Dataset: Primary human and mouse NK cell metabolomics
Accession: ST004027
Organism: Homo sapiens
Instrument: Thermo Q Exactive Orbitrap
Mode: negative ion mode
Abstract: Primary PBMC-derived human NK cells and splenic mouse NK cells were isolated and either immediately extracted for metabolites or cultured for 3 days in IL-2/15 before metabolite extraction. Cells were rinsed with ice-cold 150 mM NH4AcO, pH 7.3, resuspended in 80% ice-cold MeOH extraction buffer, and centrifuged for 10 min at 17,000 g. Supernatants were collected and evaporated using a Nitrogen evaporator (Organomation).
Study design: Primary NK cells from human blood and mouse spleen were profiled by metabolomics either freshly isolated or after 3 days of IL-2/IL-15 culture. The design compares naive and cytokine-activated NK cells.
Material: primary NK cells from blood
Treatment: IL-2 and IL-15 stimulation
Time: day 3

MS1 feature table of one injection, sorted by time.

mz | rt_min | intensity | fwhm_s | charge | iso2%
220.935 | 12.83 | 3.2e4 | 140 | - | -
134.959 | 12.83 | 2.2e4 | 137 | - | -
194.938 | 12.83 | 1.7e4 | 134 | - | -
198.922 | 12.83 | 1.5e4 | 137 | - | -
136.941 | 12.89 | 5.2e4 | 18 | - | -
118.950 | 12.89 | 2.1e4 | 144 | - | -
234.982 | 12.89 | 1.4e4 | 147 | - | -
174.939 | 12.89 | 7.2e3 | 120 | - | -
128.008 | 12.89 | 6.7e3 | 41 | - | -
126.933 | 12.89 | 6.3e3 | 41 | - | -
94.982 | 12.89 | 6.3e3 | 24 | - | -
74.992 | 12.95 | 8.3e4 | 194 | - | -
110.938 | 12.95 | 2.8e4 | 123 | - | -
142.928 | 12.95 | 1.1e4 | 97 | - | -
150.054 | 12.95 | 7.2e3 | 51 | - | -
157.960 | 12.95 | 7.0e3 | 76 | - | -
314.897 | 12.95 | 6.6e3 | 21 | - | -
153.090 | 12.95 | 6.4e3 | 83 | - | -
297.151 | 12.95 | 5.8e3 | 24 | - | -
177.090 | 12.95 | 5.4e3 | 35 | - | -
158.942 | 13.01 | 2.7e4 | 150 | - | -
173.976 | 13.01 | 9.5e3 | 103 | - | -
94.028 | 13.01 | 7.8e3 | 147 | - | -
166.047 | 13.01 | 7.2e3 | 24 | - | -
240.944 | 13.01 | 6.0e3 | 31 | - | -
278.926 | 13.01 | 5.8e3 | 28 | - | -
208.933 | 13.07 | 1.7e4 | 79 | - | -
210.930 | 13.07 | 6.4e3 | 35 | - | -
99.007 | 13.07 | 5.8e3 | 35 | - | -
125.898 | 13.13 | 1.1e4 | 137 | - | -
108.020 | 13.13 | 8.4e3 | 130 | - | -
338.893 | 13.13 | 6.8e3 | 62 | - | -
136.941 | 13.19 | 4.7e4 | 21 | - | -
83.023 | 13.19 | 1.2e4 | 147 | - | -
136.960 | 13.19 | 9.3e3 | 117 | - | -
133.983 | 13.19 | 9.2e3 | 107 | - | -
225.933 | 13.19 | 8.7e3 | 120 | - | -
91.029 | 13.19 | 8.0e3 | 49 | - | -
167.943 | 13.19 | 7.9e3 | 62 | - | -
256.914 | 13.19 | 6.3e3 | 17 | - | -
